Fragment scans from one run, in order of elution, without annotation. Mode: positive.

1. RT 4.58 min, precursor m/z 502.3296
m/z|intensité
131.090|13.01
174.893|12.27
231.918|12.27
358.709|11.90
364.197|13.39
448.293|18.96
449.293|13.20
453.051|12.08
453.267|13.01
484.306|100.00
485.308|24.35
486.331|10.97

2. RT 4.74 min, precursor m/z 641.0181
m/z|intensité
159.088|41.50
382.178|49.68
406.293|100.00
602.008|80.52
622.028|35.84
624.294|43.41
637.399|38.35
638.412|74.85

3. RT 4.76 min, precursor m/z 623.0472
m/z|intensité
331.952|7.64
351.960|5.14
353.955|3.91
393.971|15.05
413.979|11.31
415.973|14.10
455.988|15.33
475.996|17.28
477.990|35.18
478.984|4.41
540.007|100.00
541.012|8.99
558.020|26.31
559.021|3.95

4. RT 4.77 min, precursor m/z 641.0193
m/z|intensité
232.118|57.57
274.125|41.02
407.301|45.31
530.634|44.60
602.024|73.39
622.025|89.21
638.149|45.31
638.398|100.00
639.397|87.79

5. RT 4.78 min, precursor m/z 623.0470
m/z|intensité
331.953|9.99
351.961|4.93
393.970|16.57
413.978|13.91
415.973|10.18
455.987|18.56
457.987|5.42
475.993|16.95
477.991|36.18
478.985|5.09
540.007|100.00
541.008|9.44
558.017|26.06

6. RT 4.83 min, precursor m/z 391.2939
m/z|intensité
81.070|17.22
95.086|12.56
107.087|29.39
109.103|17.61
119.086|33.74
121.104|21.09
131.086|18.09
133.102|25.83
135.116|14.14
143.087|15.32
145.102|30.88
147.117|41.16
157.102|18.96
159.119|27.03
161.135|17.85
169.102|12.79
171.120|21.57
175.150|11.69
185.133|16.75
199.148|19.43
207.138|29.08
213.166|36.33
215.180|18.73
227.180|24.40
319.243|24.10
337.253|29.54
355.263|100.00
356.267|26.93

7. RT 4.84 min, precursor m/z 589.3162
m/z|intensité
133.086|4.68
144.079|4.78
177.113|5.35
299.142|7.87
301.162|3.70
333.184|6.09
343.164|8.15
344.168|3.89
346.194|5.10
348.206|26.88
349.215|5.32
392.197|15.00
404.191|3.79
405.204|6.76
406.214|14.01
407.213|4.21
421.242|26.15
422.237|6.82
438.195|5.45
447.215|7.93
453.264|3.38
463.206|5.07
464.219|91.75
465.225|100.00
466.231|53.12
467.238|20.54
468.246|5.89
572.287|3.50

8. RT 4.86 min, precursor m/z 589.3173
m/z|intensité
84.080|3.15
89.061|6.24
102.068|3.20
146.094|2.86
177.109|3.56
299.138|7.01
299.203|3.09
301.153|3.25
333.188|2.53
343.164|10.05
346.193|8.31
348.208|15.73
349.207|4.78
392.193|11.87
405.204|10.23
406.213|16.06
407.212|3.43
421.233|23.14
422.245|5.70
447.214|6.85
448.225|4.58
462.208|3.50
464.216|100.00
465.222|90.58
466.231|35.91
467.234|13.24
569.387|4.43
587.403|23.89

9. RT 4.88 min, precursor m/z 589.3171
m/z|intensité
84.082|9.94
89.061|4.88
121.091|4.26
251.174|3.64
286.081|3.03
299.143|9.01
333.184|8.83
343.165|21.03
346.192|13.23
348.208|27.12
349.208|5.54
392.198|17.64
393.198|4.19
405.208|9.69
406.214|20.35
407.213|8.97
421.238|22.31
422.241|10.76
447.215|10.93
464.219|100.00
464.829|3.20
465.179|3.44
465.225|70.85
466.228|33.45
467.234|5.64
551.385|6.43
569.392|12.96
587.402|37.48

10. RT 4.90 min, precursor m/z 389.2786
m/z|intensité
93.071|39.79
95.087|27.34
105.071|21.84
107.087|40.70
119.086|30.08
121.101|21.31
131.086|27.49
133.102|29.32
135.118|21.26
143.086|28.81
145.102|46.73
157.102|38.70
159.117|50.54
171.118|31.37
173.133|25.39
183.117|25.37
185.134|31.42
197.133|25.39
199.149|32.13
211.149|32.98
223.149|23.88
227.144|46.63
229.159|25.56
259.170|22.62
335.239|47.71
353.248|100.00
354.251|22.61
371.260|40.84

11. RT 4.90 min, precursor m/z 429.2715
m/z|intensité
93.071|10.73
105.069|3.71
132.088|3.37
145.106|3.77
147.119|6.16
161.136|3.88
169.099|6.39
175.117|7.93
176.114|3.54
184.126|3.25
185.132|4.62
229.158|6.91
269.110|6.73
272.095|3.37
277.194|4.34
332.094|3.25
335.241|14.10
336.242|5.19
353.242|9.25
354.248|6.39
371.252|10.10
409.203|4.74
410.221|4.74
411.209|4.11
427.221|30.25
429.265|100.00

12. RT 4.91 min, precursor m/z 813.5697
m/z|intensité
335.235|4.69
336.239|3.35
353.249|23.33
354.252|8.12
355.263|2.63
371.258|72.75
372.262|26.03
373.267|3.19
389.269|100.00
390.272|30.98
391.282|3.53
407.279|61.28
408.283|19.53
409.285|3.45

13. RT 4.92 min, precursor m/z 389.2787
m/z|intensité
93.071|36.91
95.086|33.62
105.071|36.82
107.086|46.97
119.086|41.63
133.102|56.59
135.118|38.04
143.087|32.37
145.102|47.88
147.117|41.43
157.102|45.29
159.118|62.79
169.102|32.86
173.133|33.86
175.112|25.83
183.118|25.20
185.134|31.27
197.133|28.15
199.149|37.08
209.133|33.76
211.149|33.47
223.149|25.24
227.144|56.49
229.160|29.47
245.156|33.40
335.238|62.35
353.248|100.00
371.259|47.78

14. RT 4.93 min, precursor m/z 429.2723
m/z|intensité
93.066|18.38
119.083|20.81
145.067|15.40
147.121|20.55
169.101|36.23
176.153|20.01
189.130|23.24
191.106|15.94
197.135|21.62
199.150|22.44
211.146|39.20
223.146|15.94
229.141|18.92
233.185|15.40
244.178|21.62
245.066|17.84
257.155|21.90
337.143|15.40
353.246|100.00
354.255|65.14
371.258|70.01
373.274|45.95
389.272|17.30
391.199|17.84
427.214|90.57

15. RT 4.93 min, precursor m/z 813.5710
m/z|intensité
335.237|4.50
353.249|30.32
354.257|5.01
355.263|8.97
371.259|67.97
372.262|17.42
373.275|44.73
374.276|6.95
389.268|100.00
390.274|23.79
391.277|5.26
407.279|48.63
408.282|15.76
409.284|2.49

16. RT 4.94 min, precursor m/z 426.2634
m/z|intensité
107.089|9.22
147.121|9.34
159.116|11.65
164.957|7.53
169.101|10.93
183.120|8.62
211.146|23.43
213.168|8.50
229.160|7.28
231.175|10.68
235.158|7.77
243.173|8.74
245.152|14.93
247.170|16.50
261.186|7.28
317.229|11.04
335.239|27.08
343.265|11.04
353.249|100.00
354.253|30.96
355.265|31.79
371.261|80.57
372.261|22.94
373.273|38.35
374.276|9.47
389.267|33.50
390.272|10.56
407.278|11.77

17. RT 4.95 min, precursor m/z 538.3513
m/z|intensité
84.047|10.03
102.055|11.62
107.087|6.75
130.050|27.81
148.061|61.43
159.116|6.82
199.148|7.81
201.163|8.77
209.133|22.71
211.150|8.61
213.164|25.39
225.166|7.38
227.144|23.27
227.179|13.77
229.158|7.95
230.103|24.93
237.165|8.51
255.173|7.32
319.243|48.02
320.241|10.66
337.254|100.00
338.255|26.34
347.279|9.04
365.287|10.36
484.306|95.41
485.309|24.66
486.313|9.56
502.313|11.09

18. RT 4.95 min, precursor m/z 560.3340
m/z|intensité
142.939|27.71
225.162|16.91
413.272|100.00
414.279|26.82
431.292|17.50
447.237|18.66
451.242|17.20
478.750|18.66
481.250|20.12
483.264|20.71
495.200|18.09
501.219|23.33
513.211|32.36
515.230|35.59
529.743|20.99
542.309|67.64
543.320|34.13

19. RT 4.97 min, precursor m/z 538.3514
m/z|intensité
102.056|10.59
130.051|28.17
148.061|77.34
159.118|8.12
185.136|7.60
199.149|13.66
201.163|7.04
209.135|27.05
210.137|7.86
211.147|10.93
213.165|15.34
215.178|6.62
227.144|29.30
227.180|15.72
229.160|8.12
230.105|14.07
241.195|8.69
243.177|7.37
293.229|11.64
295.210|12.84
295.242|10.03
319.242|51.03
320.242|10.55
337.254|100.00
338.258|31.52
466.296|6.88
484.307|79.64
485.311|23.39

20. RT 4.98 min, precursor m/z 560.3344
m/z|intensité
142.941|22.25
152.030|16.49
161.131|15.19
288.963|22.51
308.848|15.45
356.913|14.92
413.266|100.00
414.269|36.38
431.280|20.95
432.268|17.80
500.368|22.77
532.419|22.51
542.312|47.66
558.385|15.71

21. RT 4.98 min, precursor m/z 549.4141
m/z|intensité
121.104|37.39
124.012|32.54
136.921|50.51
147.114|29.13
159.117|61.20
175.121|35.46
199.147|46.62
207.139|32.54
277.214|30.11
337.252|31.56
355.259|84.50
364.423|33.03
393.211|72.36
411.225|75.77
429.238|50.51
456.326|28.17
471.176|30.60
491.174|29.13
494.916|33.03
497.363|51.96
504.261|96.17
505.263|100.00
522.271|39.82
531.393|47.60
547.351|55.84

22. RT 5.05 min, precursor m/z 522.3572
m/z|intensité
84.045|18.25
90.979|3.18
102.055|22.02
107.090|3.04
130.050|58.64
148.062|100.00
149.065|3.45
150.102|3.13
159.118|3.72
161.134|5.13
167.111|5.04
175.149|4.45
189.170|4.36
195.136|3.00
201.161|3.31
357.285|11.57
358.277|3.36
409.186|3.77
411.217|5.04
429.230|6.49
447.239|17.88
448.250|6.04
453.261|7.40
462.205|4.99
465.249|30.69
466.255|8.99
483.262|32.01
484.260|3.00

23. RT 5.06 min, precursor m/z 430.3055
m/z|intensité
107.085|17.83
119.086|26.39
133.102|10.70
135.118|19.97
145.102|9.99
157.102|12.13
159.116|22.25
161.134|11.27
199.148|17.54
207.137|11.84
211.150|9.99
213.167|10.41
221.151|10.84
245.154|8.98
247.167|25.68
261.183|8.84
321.137|9.27
326.980|9.42
355.265|51.90
356.269|19.97
357.274|8.98
373.264|12.41
375.198|9.27
393.214|42.09
394.232|12.70
411.222|100.00
412.229|20.25

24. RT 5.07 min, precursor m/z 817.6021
m/z|intensité
337.254|5.16
355.264|69.38
356.267|18.47
357.270|2.22
373.274|100.00
374.278|26.03
375.280|3.74
391.286|4.04

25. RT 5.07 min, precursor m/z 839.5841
m/z|intensité
355.266|2.75
373.274|4.07
431.278|100.00
432.282|28.74
433.284|4.80
449.288|13.34
450.292|4.21

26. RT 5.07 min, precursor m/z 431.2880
m/z|intensité
95.087|9.45
107.086|30.73
119.082|8.53
121.098|6.97
133.104|11.28
145.101|8.71
147.117|18.81
157.104|9.90
159.117|14.31
161.133|17.24
169.101|8.99
199.149|16.15
201.164|8.62
213.161|11.93
217.160|10.00
247.170|21.18
259.170|19.27
261.179|10.64
355.265|64.20
356.265|37.61
373.275|11.65
374.279|15.04
393.211|71.37
394.221|31.37
411.221|100.00
412.226|39.89
417.235|7.34
429.231|86.49

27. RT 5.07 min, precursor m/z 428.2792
m/z|intensité
107.086|3.78
147.117|6.11
159.117|4.17
161.133|5.93
181.122|3.54
193.118|4.26
207.138|3.96
211.147|5.77
223.149|2.95
227.180|3.47
245.155|4.62
247.171|12.35
248.175|3.40
259.167|3.72
261.186|6.42
319.241|3.49
337.252|10.16
353.250|3.83
354.252|4.10
355.265|100.00
356.269|31.18
357.271|5.77
373.274|55.91
374.274|13.66
393.214|4.33
401.247|2.91
411.220|13.70
412.228|4.12

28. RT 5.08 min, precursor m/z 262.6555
m/z|intensité
93.070|16.19
95.086|12.93
105.070|35.06
107.088|18.68
119.087|17.29
131.084|30.15
133.103|17.57
145.103|25.44
147.118|28.30
159.118|15.70
161.133|17.98
165.095|19.43
169.069|19.92
170.079|35.28
176.077|31.40
183.088|22.20
196.095|23.72
197.109|25.73
199.063|13.07
203.104|21.79
206.115|33.96
215.120|46.68
217.079|13.90
224.125|100.00
231.089|18.12
233.131|47.36
253.110|15.91
261.128|16.53

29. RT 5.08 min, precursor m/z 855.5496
m/z|intensité
355.274|14.89
373.271|19.81
417.244|12.36
431.272|11.83
432.292|9.17
445.270|8.38
447.270|100.00
448.263|25.00
453.259|22.47
465.258|14.23
483.265|27.12
484.264|28.18
501.271|11.43
597.351|8.77
597.851|9.57
606.360|19.14
606.872|9.84
624.878|13.16
642.378|19.54
642.877|14.62
643.385|7.84
651.389|21.66
651.888|11.69
655.286|8.24
779.325|10.90
837.519|16.35
838.529|9.44

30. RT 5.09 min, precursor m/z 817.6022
m/z|intensité
337.255|5.29
338.258|2.10
355.264|71.73
356.268|19.23
357.272|2.30
373.275|100.00
374.277|24.55
375.283|4.21
391.285|4.18

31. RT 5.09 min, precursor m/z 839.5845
m/z|intensité
355.261|2.22
373.274|3.92
431.278|100.00
432.282|25.76
433.284|3.78
449.289|12.41
450.291|3.22

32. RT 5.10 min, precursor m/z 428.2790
m/z|intensité
105.071|5.38
147.117|9.84
159.119|5.70
199.148|5.87
211.149|5.19
213.169|4.78
229.160|4.23
235.170|4.26
245.154|8.50
246.158|4.10
247.169|18.20
248.173|5.48
259.171|4.17
299.200|4.52
319.245|4.97
337.253|16.09
338.257|4.20
353.249|5.06
354.251|6.09
355.264|100.00
356.265|29.32
372.258|5.00
373.275|48.27
374.281|10.45
375.287|4.36
393.205|7.82
411.221|15.20
412.220|5.51

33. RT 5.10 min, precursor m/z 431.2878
m/z|intensité
81.071|8.59
107.086|23.81
135.119|9.56
143.088|13.47
147.117|14.16
159.116|16.31
161.135|19.43
169.101|15.92
171.116|12.40
173.133|8.20
175.147|9.37
185.134|21.37
187.149|10.83
199.152|13.08
211.154|8.98
245.155|14.94
247.171|25.78
303.128|9.86
338.259|10.25
355.266|41.59
373.274|11.81
374.279|8.69
393.209|39.74
394.216|18.55
395.218|9.18
411.221|66.89
412.230|40.33
429.233|100.00

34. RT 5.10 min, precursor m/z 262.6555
m/z|intensité
79.055|18.08
81.071|15.69
84.961|29.35
97.969|20.67
107.086|28.88
119.086|32.20
131.085|28.42
133.104|20.57
139.008|15.77
145.101|22.33
147.117|45.29
159.119|24.07
167.040|20.02
169.071|46.58
170.078|41.50
171.034|16.15
176.081|25.63
177.087|16.24
183.086|17.53
196.095|22.97
197.108|16.05
203.102|30.44
206.115|58.50
215.119|30.18
224.126|100.00
233.130|32.01
251.096|17.25
261.130|29.15

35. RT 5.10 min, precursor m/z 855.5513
m/z|intensité
355.266|28.25
356.271|9.91
431.695|8.43
447.272|100.00
448.240|14.95
448.280|17.45
453.261|21.90
456.917|9.47
465.250|13.91
483.262|31.95
484.242|8.73
606.356|8.58
633.881|15.24
651.892|16.42
769.494|11.39
771.511|10.65
837.519|9.62
838.548|11.09

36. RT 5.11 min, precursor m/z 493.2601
m/z|intensité
124.081|5.87
159.122|7.53
393.212|31.49
394.210|7.92
395.235|5.02
411.221|65.67
412.225|15.91
417.232|11.29
429.231|100.00
430.232|19.47
431.234|4.55
431.269|7.06
432.279|5.41
433.232|5.15
435.246|8.72
440.321|6.67
447.242|88.38
448.245|27.05
449.256|4.69
449.279|5.61
451.238|5.61
453.258|7.26
465.255|70.12
466.255|14.53
467.255|4.62
483.263|74.71
484.268|18.21
485.269|5.55

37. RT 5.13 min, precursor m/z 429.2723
m/z|intensité
95.086|8.64
123.081|7.04
147.117|8.51
155.087|5.91
157.101|11.11
159.118|14.48
169.103|6.24
171.117|6.34
173.134|9.51
175.113|7.47
197.133|13.65
199.150|6.40
209.131|8.34
211.148|8.24
227.144|12.81
239.179|6.74
269.108|16.88
317.229|21.25
335.236|24.55
336.240|10.17
353.248|50.94
354.250|30.82
355.265|6.87
371.257|12.64
372.261|8.17
409.206|49.57
410.212|17.45
427.217|100.00

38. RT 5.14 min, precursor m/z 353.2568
m/z|intensité
143.086|100.00
144.092|18.55
145.102|79.10
155.087|23.18
157.102|80.81
169.102|60.94
170.109|41.21
171.117|39.75
181.101|17.22
183.117|65.58
184.124|19.19
185.133|52.83
196.124|38.21
197.132|32.47
199.149|24.88
209.134|55.32
210.140|21.73
225.165|44.80
227.144|27.66
235.149|66.31
237.165|15.84
245.155|30.30
249.165|19.24
253.159|30.10
271.170|20.32
297.186|33.62
317.228|18.47
335.236|17.96

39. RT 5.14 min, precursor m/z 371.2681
m/z|intensité
93.071|38.57
95.086|43.85
105.071|52.15
107.086|44.12
119.086|49.15
131.086|60.35
133.102|63.28
143.086|69.68
145.103|64.45
147.118|35.40
155.086|35.16
157.102|62.21
159.118|65.92
169.104|48.88
171.119|52.78
175.113|30.32
183.116|54.15
185.133|33.96
197.134|97.95
199.149|53.12
209.133|41.94
211.150|60.21
223.148|34.01
225.165|34.79
227.143|41.11
311.202|38.67
335.238|75.59
353.250|100.00

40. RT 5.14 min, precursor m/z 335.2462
m/z|intensité
143.087|14.22
155.086|9.05
157.101|14.73
167.084|10.11
168.094|7.88
169.102|11.07
170.108|7.11
171.117|12.42
181.101|10.19
183.117|39.01
185.134|7.59
194.109|20.04
195.119|9.82
197.133|11.29
199.150|10.77
209.133|100.00
210.135|18.14
223.148|6.78
225.162|10.59
227.144|52.88
235.149|9.38
237.171|7.62
249.163|10.59
253.164|11.10
261.166|8.94
263.182|9.38
291.212|11.25
317.225|14.00

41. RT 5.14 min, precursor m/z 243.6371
m/z|intensité
93.070|38.23
95.085|17.24
105.071|22.24
107.086|20.21
119.087|23.73
133.102|16.33
145.102|46.22
157.017|22.20
157.101|25.59
159.116|15.48
164.087|26.93
170.078|18.14
171.117|17.29
173.090|54.00
176.080|21.89
181.054|21.62
182.096|58.45
184.095|18.59
185.133|33.52
191.103|20.94
195.102|19.31
196.100|19.09
199.065|24.23
205.108|56.84
214.112|100.00
217.075|31.91
223.118|91.16
232.122|58.89

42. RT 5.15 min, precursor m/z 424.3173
m/z|intensité
143.087|9.77
145.102|10.91
147.117|9.25
157.101|9.78
159.118|9.71
175.112|11.51
185.134|7.73
197.133|13.06
199.148|7.38
209.135|8.33
211.149|8.34
225.164|11.27
227.144|10.80
235.148|15.06
245.154|17.65
253.160|8.63
259.169|8.81
269.109|7.37
271.171|14.70
272.175|7.53
317.226|20.07
335.238|64.94
336.240|11.88
353.248|100.00
354.252|28.37
371.258|29.42
409.206|48.49
410.206|11.83

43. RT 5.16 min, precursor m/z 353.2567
m/z|intensité
95.086|18.90
143.087|100.00
145.102|79.54
155.086|21.48
157.102|65.92
169.102|52.10
170.109|47.68
171.117|36.47
183.118|60.94
184.124|27.95
185.133|51.32
195.118|18.64
196.125|37.65
197.132|29.42
199.149|26.20
209.133|56.74
210.141|28.54
211.149|20.14
223.150|21.85
225.165|54.64
227.143|30.93
235.149|68.65
245.154|35.06
253.160|37.06
271.169|24.24
297.186|41.33
317.227|31.40
335.239|20.51

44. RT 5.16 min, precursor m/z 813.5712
m/z|intensité
245.155|5.82
271.170|9.92
272.173|3.16
317.228|3.86
335.238|22.84
336.242|6.27
353.249|100.00
354.252|26.95
355.257|5.35
371.259|52.34
372.263|14.01
373.268|2.54
389.270|72.22
390.272|17.72
391.275|3.28
407.280|7.34
408.284|2.36

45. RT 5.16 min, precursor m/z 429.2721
m/z|intensité
95.086|9.57
131.087|6.59
133.101|10.87
143.084|6.28
145.103|6.14
157.102|7.13
159.117|12.77
163.113|6.22
175.113|7.60
197.136|9.43
211.149|9.24
225.166|7.41
233.088|6.26
235.148|6.28
243.140|6.28
251.096|6.72
285.193|6.41
317.229|10.80
335.239|42.31
336.242|16.43
353.249|74.80
354.253|19.18
355.257|9.03
371.259|16.25
372.264|8.32
409.206|31.10
410.209|12.85
427.216|100.00

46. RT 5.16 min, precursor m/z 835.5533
m/z|intensité
353.250|3.81
371.259|2.05
389.272|2.31
426.254|3.46
429.262|100.00
430.266|26.54
431.270|4.54
447.273|24.82
448.276|6.23
629.387|3.50
629.892|2.90

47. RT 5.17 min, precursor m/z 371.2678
m/z|intensité
93.071|42.21
95.086|27.32
105.070|49.29
107.086|32.59
109.102|26.64
119.086|37.62
131.087|39.87
133.102|51.37
143.087|49.98
145.102|51.90
155.087|33.11
157.102|60.79
159.118|45.17
169.101|42.21
171.119|31.23
175.112|26.66
183.116|44.92
185.133|51.22
197.133|67.14
199.149|35.35
209.133|31.81
211.148|52.34
223.151|29.27
227.144|57.47
241.158|28.08
317.227|29.93
335.237|73.10
353.248|100.00

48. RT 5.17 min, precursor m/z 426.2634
m/z|intensité
95.086|3.76
225.166|3.29
227.144|4.36
245.154|12.68
253.160|6.58
271.171|14.00
272.174|3.95
285.184|3.23
297.188|4.98
311.201|3.31
317.229|11.22
318.227|3.23
335.238|46.68
336.240|13.55
353.248|100.00
354.251|34.11
355.255|4.73
371.259|48.00
372.262|10.15
389.270|7.39
390.234|4.58
399.236|8.31
408.245|7.54
408.745|5.61
409.204|7.23
410.214|3.10
417.249|7.28
417.752|3.70

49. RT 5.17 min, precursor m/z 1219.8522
m/z|intensité
353.248|17.13
354.250|4.89
371.258|8.73
372.261|2.05
389.270|45.80
390.273|12.32
407.280|16.00
408.283|5.33
795.541|9.18
796.545|4.76
813.551|100.00
814.555|56.30
815.558|17.43
816.559|3.48

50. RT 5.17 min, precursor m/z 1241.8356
m/z|intensité
424.304|3.41
429.263|31.98
430.264|6.61
447.273|7.03
629.390|3.09
629.893|2.41
832.525|3.15
833.024|2.22
835.533|100.00
836.535|54.64
837.537|14.71
838.542|2.82

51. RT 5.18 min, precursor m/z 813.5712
m/z|intensité
245.155|7.40
271.171|14.14
272.175|3.47
317.228|2.77
335.238|22.07
336.242|6.76
353.249|100.00
354.252|26.78
355.256|4.58
371.259|50.34
372.263|13.65
373.266|2.11
389.269|60.45
390.273|17.09
391.276|2.51
407.280|8.61
408.283|2.43

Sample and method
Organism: Homo sapiens
Instrument: maXis
Preparation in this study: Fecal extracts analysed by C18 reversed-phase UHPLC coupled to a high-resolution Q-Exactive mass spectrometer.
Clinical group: Crohn's disease
Material: feces
Title: IBD Severity Part 2 Human Samples
Keywords: Human, IBD, Fecal, Serum
MassIVE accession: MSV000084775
